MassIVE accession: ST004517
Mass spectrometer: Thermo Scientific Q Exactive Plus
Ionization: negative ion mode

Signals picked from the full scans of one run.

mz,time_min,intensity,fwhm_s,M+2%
230.115,1.42,8.0e5,5,-
447.173,1.42,1.6e5,55,-
260.023,1.44,1.3e6,5,6
244.130,1.44,1.2e6,6,-
179.002,1.44,3.2e5,5,-
315.033,1.44,1.7e5,5,-
346.162,1.44,1.2e5,6,-
283.088,1.44,1.1e5,10,-
131.035,1.45,2.5e5,7,-
296.973,1.45,1.9e5,7,-
187.025,1.46,1.2e6,7,-
147.030,1.46,7.3e5,5,-
423.093,1.46,1.8e5,10,-
116.707,1.46,1.6e5,4,-
87.045,1.46,1.3e5,5,-
621.189,1.46,1.2e5,11,-
125.024,1.46,1.2e5,6,-
282.084,1.47,1.0e6,7,-
161.987,1.47,6.3e5,20,-
287.957,1.47,4.4e5,8,-
274.141,1.47,1.9e5,6,-
345.080,1.47,1.8e5,5,-
214.996,1.47,1.6e5,8,-
374.157,1.47,1.4e5,5,-
117.332,1.47,1.3e5,5,-
358.126,1.47,1.2e5,15,-
235.046,1.49,7.3e5,5,-
309.109,1.49,6.1e5,5,-
288.965,1.49,5.2e5,8,-
117.154,1.49,4.5e5,5,-
186.041,1.49,3.8e5,4,-
100.040,1.49,3.5e5,5,-
116.884,1.49,3.0e5,5,-
340.067,1.49,2.0e5,4,-
273.002,1.49,1.5e5,8,-
385.100,1.49,1.1e6,4,3
310.041,1.49,2.5e5,8,-
246.062,1.49,2.1e5,4,-
345.094,1.49,1.6e5,4,-
232.138,1.49,1.5e5,5,-
227.067,1.49,1.1e5,6,-
201.997,1.49,1.0e5,14,-
222.041,1.50,8.7e5,6,-
116.979,1.50,2.9e5,3,-
117.061,1.50,2.9e5,3,-
192.981,1.50,2.6e5,4,-
230.031,1.50,1.5e5,5,-
273.073,1.50,1.2e5,7,-
268.058,1.50,1.1e5,4,-
218.067,1.51,1.9e5,6,-
330.069,1.51,1.4e5,5,-
224.952,1.51,1.2e5,10,-
173.093,1.52,1.2e6,5,-
217.119,1.52,1.0e6,4,-
185.010,1.52,2.3e5,5,-
557.221,1.52,2.2e5,5,-
216.944,1.52,1.8e5,13,-
235.076,1.52,1.3e5,4,-
302.136,1.52,6.5e5,14,-
199.072,1.52,2.5e5,5,-
488.200,1.52,1.5e5,5,-
349.125,1.52,1.3e5,6,-
103.040,1.53,6.2e5,5,-
207.016,1.53,1.4e5,6,-
116.072,1.54,3.6e5,8,-
302.033,1.54,1.5e5,13,-
213.088,1.55,7.2e5,6,-
262.087,1.55,2.0e5,6,-
259.094,1.56,4.7e5,6,-
294.094,1.56,2.3e5,6,-
477.220,1.56,1.3e5,4,-
301.152,1.56,1.1e5,10,-
308.110,1.58,1.8e5,6,-
403.147,1.58,1.4e5,8,-
188.057,1.59,1.0e6,5,-
129.019,1.59,9.2e5,5,-
173.009,1.59,8.6e5,5,-
85.030,1.59,2.4e5,5,-
289.072,1.61,6.2e5,26,10
205.065,1.61,4.3e5,5,-
276.018,1.61,3.3e5,8,6
144.067,1.61,2.7e5,6,-
207.088,1.61,2.6e5,25,-
284.026,1.61,2.0e5,8,-
237.088,1.61,2.0e5,6,-
352.068,1.61,1.7e5,7,17
133.051,1.61,1.6e5,5,-
202.036,1.61,1.4e5,8,-
455.141,1.61,1.1e5,12,-
88.004,1.61,1.1e5,161,-
369.115,1.61,1.1e5,5,-
237.008,1.62,4.1e5,10,4
153.032,1.62,2.2e5,5,-
361.107,1.62,2.2e5,5,22
264.055,1.62,2.0e5,28,-
230.013,1.62,1.6e5,10,-
276.102,1.62,1.5e5,6,-
198.075,1.62,1.4e5,6,-
221.067,1.62,1.1e5,29,-
255.051,1.62,1.0e5,28,-
204.981,1.64,1.0e6,5,4
266.090,1.64,9.5e5,6,-
288.120,1.64,1.6e5,6,-
345.142,1.65,4.0e5,7,-
125.036,1.65,4.0e5,7,-
355.125,1.66,1.8e5,7,-
219.081,1.68,1.0e5,5,-
358.174,1.69,4.4e5,8,-
223.028,1.70,1.2e5,9,-
273.146,1.71,1.2e5,11,-
180.053,1.72,2.3e5,7,-
249.092,1.73,1.4e5,7,-
265.093,1.74,5.0e5,6,-
378.098,1.74,1.4e5,7,-
182.046,1.74,3.9e5,8,-
374.157,1.74,1.5e5,7,-
213.125,1.74,1.2e5,6,-
163.061,1.76,4.9e5,4,-
216.034,1.79,2.0e5,6,-
88.988,1.80,7.7e5,8,-
219.078,1.81,4.1e5,6,-
205.036,1.81,4.1e5,6,-
178.074,1.82,1.2e5,8,-
88.988,1.84,8.0e5,5,-
245.060,1.84,8.7e5,7,5
277.087,1.84,7.8e5,7,4
442.195,1.84,1.6e5,9,-
188.112,1.84,1.0e5,22,-
112.986,1.86,4.7e5,22,-
177.041,1.89,2.3e5,6,-
181.037,1.91,2.8e5,7,-
304.152,1.91,2.2e5,7,-
611.137,1.93,1.9e5,9,5
251.068,1.93,1.8e5,7,-
300.066,1.93,1.1e5,7,-
201.125,1.96,1.0e6,7,-
88.988,1.96,7.9e5,8,-
328.115,1.96,2.6e5,9,-
283.069,1.96,1.2e5,8,-
211.073,1.98,3.3e5,8,-
231.099,1.99,2.3e5,7,-
288.120,2.00,7.6e5,7,2
403.147,2.00,7.3e5,7,3
232.010,2.00,1.3e5,7,-
301.131,2.00,1.2e5,7,-
267.099,2.01,1.3e5,7,-
467.119,2.01,1.3e5,6,-
187.109,2.05,1.2e6,22,-
243.051,2.05,1.3e5,8,-
202.072,2.05,1.2e5,10,-
572.115,2.07,1.1e5,8,-
294.110,2.07,1.1e5,7,-
87.009,2.09,2.0e5,219,-
346.162,2.09,1.8e5,8,-
274.141,2.09,2.6e5,7,-
377.114,2.09,1.5e5,8,-
147.066,2.10,1.6e5,7,-
353.183,2.10,1.0e5,11,-
237.088,2.11,3.2e5,7,-
88.988,2.13,8.0e5,9,-
218.997,2.13,2.6e5,8,5
378.098,2.13,1.6e5,8,-
161.987,2.16,3.6e5,5,-
359.158,2.16,2.7e5,8,-
251.104,2.16,2.5e5,8,-
332.147,2.18,2.6e5,18,-
595.142,2.18,1.4e5,10,-
487.216,2.20,1.9e5,8,-
215.056,2.21,1.8e5,9,-
257.078,2.21,1.1e5,9,-
205.036,2.23,7.4e5,7,1
131.035,2.23,2.1e5,9,-
161.987,2.25,9.1e5,5,-
465.130,2.26,1.1e5,9,-
161.987,2.27,1.1e6,3,4
475.168,2.27,2.5e5,9,5
164.072,2.30,3.3e5,4,-
366.131,2.35,1.4e5,13,-
360.142,2.40,2.4e5,9,-
213.125,2.41,3.1e5,32,-
165.042,2.42,3.9e5,10,-
265.120,2.42,3.1e5,8,-
345.083,2.42,1.3e5,8,7
362.073,2.42,1.1e5,8,-
299.077,2.42,1.1e5,8,-
309.109,2.44,4.1e5,8,-
358.089,2.44,1.1e5,11,-
277.085,2.46,3.1e5,11,-
144.067,2.46,2.3e5,8,-
115.040,2.47,1.7e5,13,-
262.987,2.47,1.2e5,8,-
197.009,2.48,2.5e5,7,-
302.136,2.49,6.4e5,10,2
183.030,2.50,1.8e5,8,-
279.099,2.51,8.8e5,8,-
407.157,2.51,3.3e5,9,-
191.056,2.53,3.3e5,7,-
656.290,2.57,1.1e5,8,-
218.997,2.58,1.4e5,6,-
241.083,2.63,8.0e5,9,-
